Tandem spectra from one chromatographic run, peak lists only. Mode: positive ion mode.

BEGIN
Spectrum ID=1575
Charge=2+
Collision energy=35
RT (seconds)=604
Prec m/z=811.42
mz | height (%)
736.58 | 100
680.09 | 82
737.51 | 31
666.12 | 30
1165.45 | 21
722.75 | 21
680.94 | 19
1164.40 | 17
1066.37 | 13
788.13 | 11
1222.50 | 10
1065.35 | 10
793.22 | 9
1221.43 | 8
666.95 | 8
723.46 | 7
793.89 | 6
994.30 | 6
788.79 | 6
1166.49 | 5
995.40 | 5
1223.43 | 4
END

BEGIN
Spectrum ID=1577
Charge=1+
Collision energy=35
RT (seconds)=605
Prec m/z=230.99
mz | height (%)
213.07 | 100
157.26 | 71
172.12 | 71
185.07 | 62
214.06 | 61
158.43 | 48
190.03 | 48
203.36 | 42
128.11 | 36
167.03 | 32
152.88 | 32
116.27 | 23
135.14 | 22
END

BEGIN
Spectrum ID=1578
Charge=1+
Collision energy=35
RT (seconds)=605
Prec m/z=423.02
mz | height (%)
404.90 | 100
231.09 | 56
327.28 | 16
317.09 | 11
342.84 | 7
348.19 | 6
236.72 | 6
188.05 | 6
303.18 | 5
319.20 | 5
374.04 | 5
290.47 | 5
271.30 | 5
376.99 | 5
END

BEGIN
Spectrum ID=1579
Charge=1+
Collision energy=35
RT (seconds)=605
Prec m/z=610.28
mz | height (%)
448.13 | 100
397.14 | 95
398.18 | 26
577.18 | 24
449.21 | 22
195.18 | 16
436.15 | 14
365.19 | 14
368.13 | 11
578.29 | 10
236.20 | 9
366.30 | 6
END

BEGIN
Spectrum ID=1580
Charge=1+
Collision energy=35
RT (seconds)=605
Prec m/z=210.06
mz | height (%)
192.87 | 100
175.02 | 7
END

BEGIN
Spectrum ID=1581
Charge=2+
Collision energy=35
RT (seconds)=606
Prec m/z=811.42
mz | height (%)
736.58 | 100
680.05 | 74
666.07 | 29
737.42 | 27
1165.41 | 23
722.64 | 22
788.18 | 18
1164.39 | 16
680.90 | 14
1221.42 | 11
1222.45 | 11
1065.37 | 10
793.47 | 9
1066.39 | 9
1166.51 | 6
666.97 | 5
995.40 | 5
994.43 | 5
723.45 | 5
727.70 | 4
308.23 | 4
END

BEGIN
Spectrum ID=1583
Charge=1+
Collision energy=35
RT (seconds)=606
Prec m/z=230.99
mz | height (%)
132.17 | 100
213.29 | 80
214.21 | 57
217.20 | 50
174.61 | 43
157.26 | 32
194.32 | 30
158.04 | 26
211.88 | 24
173.20 | 24
188.17 | 21
201.20 | 18
143.15 | 18
170.03 | 18
83.29 | 18
184.68 | 17
70.02 | 15
175.23 | 14
147.20 | 14
228.05 | 12
114.10 | 12
199.36 | 12
115.17 | 11
200.24 | 9
118.93 | 9
129.39 | 8
156.25 | 8
187.31 | 7
END

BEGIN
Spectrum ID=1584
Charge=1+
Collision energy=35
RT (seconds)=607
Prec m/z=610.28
mz | height (%)
448.20 | 100
397.29 | 95
577.19 | 22
398.28 | 20
449.20 | 19
195.22 | 18
365.22 | 14
368.19 | 12
436.10 | 12
236.14 | 8
578.20 | 8
366.27 | 5
END

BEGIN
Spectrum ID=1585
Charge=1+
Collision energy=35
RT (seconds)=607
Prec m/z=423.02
mz | height (%)
405.01 | 100
343.22 | 13
401.28 | 13
327.18 | 12
348.16 | 12
231.17 | 10
351.05 | 9
273.07 | 8
325.07 | 7
248.78 | 7
354.06 | 7
379.14 | 6
390.93 | 6
191.41 | 5
339.74 | 5
360.88 | 4
316.70 | 4
END

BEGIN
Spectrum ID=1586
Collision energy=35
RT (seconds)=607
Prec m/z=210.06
mz | height (%)
192.92 | 100
174.98 | 7
END

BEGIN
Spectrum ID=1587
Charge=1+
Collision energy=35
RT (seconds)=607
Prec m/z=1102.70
mz | height (%)
666.23 | 100
665.17 | 77
1084.54 | 38
1044.27 | 33
648.30 | 26
486.16 | 18
647.27 | 14
339.06 | 13
608.34 | 11
892.79 | 11
485.25 | 10
607.29 | 8
893.42 | 7
989.41 | 5
340.20 | 5
537.14 | 5
487.21 | 5
391.31 | 4
373.36 | 4
632.25 | 4
1043.24 | 4
END

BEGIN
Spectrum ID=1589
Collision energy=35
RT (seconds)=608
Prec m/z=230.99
mz | height (%)
157.23 | 100
189.35 | 68
214.60 | 66
161.46 | 52
185.21 | 50
170.35 | 45
177.14 | 40
132.42 | 33
129.19 | 27
213.29 | 25
83.13 | 21
175.05 | 21
203.20 | 18
186.12 | 18
202.05 | 17
104.16 | 14
187.09 | 14
212.07 | 12
END

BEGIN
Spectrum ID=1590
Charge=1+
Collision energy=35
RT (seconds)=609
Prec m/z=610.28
mz | height (%)
448.19 | 100
397.22 | 98
398.29 | 25
577.20 | 23
449.25 | 22
195.08 | 17
365.23 | 14
436.01 | 13
368.18 | 12
236.18 | 9
578.22 | 9
366.27 | 5
END

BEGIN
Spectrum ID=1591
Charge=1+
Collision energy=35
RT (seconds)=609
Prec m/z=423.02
mz | height (%)
404.97 | 100
347.98 | 21
360.52 | 13
273.90 | 8
335.13 | 8
263.84 | 7
313.32 | 7
260.24 | 6
230.99 | 5
316.85 | 5
END

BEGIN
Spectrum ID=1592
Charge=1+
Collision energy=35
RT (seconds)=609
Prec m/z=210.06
mz | height (%)
192.96 | 100
175.02 | 7
END

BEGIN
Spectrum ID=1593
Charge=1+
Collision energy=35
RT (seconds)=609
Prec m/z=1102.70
mz | height (%)
666.29 | 100
665.20 | 71
1084.55 | 35
1044.28 | 28
648.26 | 23
486.23 | 21
647.20 | 21
485.23 | 16
487.16 | 10
608.34 | 9
607.31 | 8
339.02 | 8
893.34 | 8
504.34 | 8
892.45 | 7
633.38 | 6
860.29 | 5
989.53 | 5
536.16 | 4
392.39 | 4
END

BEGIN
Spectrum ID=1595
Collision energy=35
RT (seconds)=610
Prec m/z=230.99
mz | height (%)
213.03 | 100
132.17 | 53
158.19 | 52
211.88 | 43
199.97 | 42
195.14 | 37
202.35 | 33
157.39 | 29
203.04 | 20
161.24 | 17
187.07 | 16
115.34 | 14
109.20 | 13
113.20 | 12
71.58 | 11
194.24 | 11
171.19 | 10
192.93 | 10
221.89 | 10
213.96 | 9
END

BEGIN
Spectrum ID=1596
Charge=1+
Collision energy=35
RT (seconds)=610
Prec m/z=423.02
mz | height (%)
404.99 | 100
230.99 | 35
264.14 | 21
348.10 | 18
316.66 | 16
361.20 | 11
249.18 | 10
193.30 | 9
335.06 | 8
379.31 | 5
330.05 | 4
281.05 | 4
381.55 | 4
END

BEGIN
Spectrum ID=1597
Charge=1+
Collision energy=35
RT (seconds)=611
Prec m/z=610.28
mz | height (%)
397.17 | 100
448.20 | 98
398.19 | 29
449.22 | 28
577.20 | 23
195.05 | 16
365.27 | 13
368.14 | 11
236.21 | 10
436.17 | 10
578.24 | 9
366.29 | 6
END

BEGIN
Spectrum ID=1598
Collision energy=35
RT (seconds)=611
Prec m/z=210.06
mz | height (%)
192.92 | 100
175.05 | 7
END

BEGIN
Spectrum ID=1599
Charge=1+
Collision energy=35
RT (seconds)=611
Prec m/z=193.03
mz | height (%)
175.03 | 100
147.09 | 9
END

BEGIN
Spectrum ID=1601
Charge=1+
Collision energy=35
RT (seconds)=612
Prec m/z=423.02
mz | height (%)
405.01 | 100
230.97 | 36
316.81 | 15
348.16 | 12
223.98 | 10
299.13 | 9
361.31 | 9
329.76 | 8
327.17 | 5
319.44 | 5
264.41 | 5
END

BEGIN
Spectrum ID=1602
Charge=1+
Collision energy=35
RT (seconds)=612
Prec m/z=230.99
mz | height (%)
115.20 | 100
157.17 | 79
155.12 | 68
214.24 | 58
213.13 | 57
203.05 | 49
189.31 | 46
181.86 | 45
187.27 | 38
200.29 | 37
166.43 | 35
162.06 | 32
132.27 | 29
136.85 | 27
212.13 | 27
158.19 | 24
70.21 | 19
216.29 | 15
158.93 | 13
91.33 | 12
END

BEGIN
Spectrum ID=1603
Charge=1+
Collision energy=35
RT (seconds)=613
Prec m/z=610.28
mz | height (%)
448.22 | 100
397.19 | 92
449.21 | 27
398.29 | 24
577.28 | 23
195.10 | 17
365.22 | 13
436.11 | 11
368.22 | 11
578.37 | 9
236.13 | 8
366.21 | 5
174.03 | 4
END

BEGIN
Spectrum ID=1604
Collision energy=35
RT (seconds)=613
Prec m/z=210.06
mz | height (%)
192.88 | 100
175.04 | 7
END

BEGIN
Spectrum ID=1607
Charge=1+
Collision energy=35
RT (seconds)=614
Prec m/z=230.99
mz | height (%)
213.14 | 100
212.15 | 58
186.33 | 37
170.05 | 30
185.19 | 27
200.88 | 23
147.14 | 21
81.40 | 21
214.30 | 18
112.07 | 14
129.17 | 14
135.20 | 14
173.15 | 10
105.35 | 10
199.19 | 8
115.34 | 8
99.16 | 7
186.98 | 6
END

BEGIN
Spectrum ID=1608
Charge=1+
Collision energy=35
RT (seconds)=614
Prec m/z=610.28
mz | height (%)
448.22 | 100
397.20 | 96
577.22 | 24
398.20 | 23
449.18 | 21
195.13 | 18
365.19 | 14
436.17 | 11
368.14 | 10
578.22 | 9
236.15 | 9
366.26 | 5
END

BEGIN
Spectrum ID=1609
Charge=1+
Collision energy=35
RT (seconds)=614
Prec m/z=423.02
mz | height (%)
404.97 | 100
230.98 | 53
348.17 | 15
334.93 | 13
274.10 | 13
229.13 | 7
298.89 | 6
262.23 | 5
351.20 | 5
386.97 | 5
377.09 | 4
264.08 | 4
205.06 | 4
END

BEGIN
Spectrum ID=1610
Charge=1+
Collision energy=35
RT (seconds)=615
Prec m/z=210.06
mz | height (%)
192.94 | 100
175.07 | 7
END

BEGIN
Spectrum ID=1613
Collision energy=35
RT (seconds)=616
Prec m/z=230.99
mz | height (%)
127.05 | 100
212.21 | 77
132.21 | 65
146.15 | 49
115.10 | 45
154.85 | 43
214.22 | 43
157.33 | 38
184.13 | 32
200.52 | 30
115.98 | 25
149.15 | 24
173.25 | 24
161.28 | 21
213.36 | 18
158.82 | 17
194.17 | 17
187.07 | 16
199.31 | 15
156.38 | 14
85.96 | 13
175.04 | 11
174.15 | 10
82.04 | 8
195.26 | 7
135.22 | 6
END

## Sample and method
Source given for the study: Spinacia oleracea
MS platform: LTQ-FT (Thermo Fisher Scientific)
This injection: tissue: leaf; organism: Spinacia oleracea; treatment: UV cut film; cultivar: Kurohaminstarland
